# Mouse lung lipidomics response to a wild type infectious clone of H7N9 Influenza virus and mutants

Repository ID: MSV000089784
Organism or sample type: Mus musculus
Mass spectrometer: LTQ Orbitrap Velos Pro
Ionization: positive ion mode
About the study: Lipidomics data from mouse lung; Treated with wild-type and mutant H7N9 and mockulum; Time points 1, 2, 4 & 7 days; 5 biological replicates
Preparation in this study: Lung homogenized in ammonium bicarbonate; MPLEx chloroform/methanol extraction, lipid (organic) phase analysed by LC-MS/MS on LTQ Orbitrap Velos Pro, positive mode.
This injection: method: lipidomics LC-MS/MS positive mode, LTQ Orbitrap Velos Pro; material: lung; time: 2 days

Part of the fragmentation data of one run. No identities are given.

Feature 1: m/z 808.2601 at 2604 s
Dominant (>50%): 623.562. Major (15-50%): 280.988,283.065,373.156,505.127,506.225,507.188,745.173. Minor (4-15%): 184.017,356.062,432.078,433.115,449.148,790.571.

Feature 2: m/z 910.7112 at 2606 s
Dominant (>50%): 650.583,791.599. Major (15-50%): 283.019,284.114,627.496,649.674,725.597,790.879,792.684,823.643,850.761,852.589,892.766,893.582.

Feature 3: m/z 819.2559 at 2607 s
Dominant (>50%): 575.594,601.591,602.540,647.605. Minor (4-15%): 199.049,625.505,633.674,634.703,760.712,774.603. Trace (<4%): 195.039,542.031,603.468,775.569.

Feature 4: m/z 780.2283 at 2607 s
Dominant (>50%): 745.079. Major (15-50%): 505.076. Minor (4-15%): 184.120,283.125,357.104,372.089,373.159,391.150,431.098,447.185,449.151,504.087,506.156,507.116.

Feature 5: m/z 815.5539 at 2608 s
Dominant (>50%): 630.569. Minor (4-15%): 183.995,629.536,797.697. Trace (<4%): 623.556,628.503,798.555.

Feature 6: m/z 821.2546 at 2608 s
Dominant (>50%): 222.014. Major (15-50%): 120.966. Minor (4-15%): 124.037,184.073,195.003,223.017,621.485,622.488. Trace (<4%): 313.273,433.235,599.502,600.505.

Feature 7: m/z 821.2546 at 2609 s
Dominant (>50%): 221.940,648.660. Major (15-50%): 576.504,577.654,621.495,622.642,719.468,720.536. Minor (4-15%): 599.586,600.677,603.587,627.299,649.602,803.619.

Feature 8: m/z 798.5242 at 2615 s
Dominant (>50%): 599.619,780.589. Major (15-50%): 184.009,613.595,626.662,739.680. Minor (4-15%): 222.056,459.378,460.246,496.414,591.596,697.537,727.610,781.557.

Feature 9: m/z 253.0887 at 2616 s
Dominant (>50%): 195.097,211.008,235.086. Major (15-50%): 193.094,217.177. Minor (4-15%): 123.088,151.063,168.964,175.102,197.140,199.128,207.225,225.144. Trace (<4%): 165.152.

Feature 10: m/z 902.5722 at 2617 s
Dominant (>50%): 815.556,817.508. Major (15-50%): 286.999,818.590,842.565,844.725,884.611. Minor (4-15%): 455.398,456.343,470.479,603.696,703.480,717.646,816.582.

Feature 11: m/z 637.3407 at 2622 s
Dominant (>50%): 431.175,637.341. Major (15-50%): 281.130,311.141,367.203. Minor (4-15%): 225.067,243.018,255.078,337.193,375.112,385.214,393.086,525.178,581.240.

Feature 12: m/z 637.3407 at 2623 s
Dominant (>50%): 431.169. Major (15-50%): 353.160,375.060,581.263. Minor (4-15%): 228.971,285.113,297.002,311.097,367.176,375.953,417.142,432.193,619.441. Trace (<4%): 337.155.
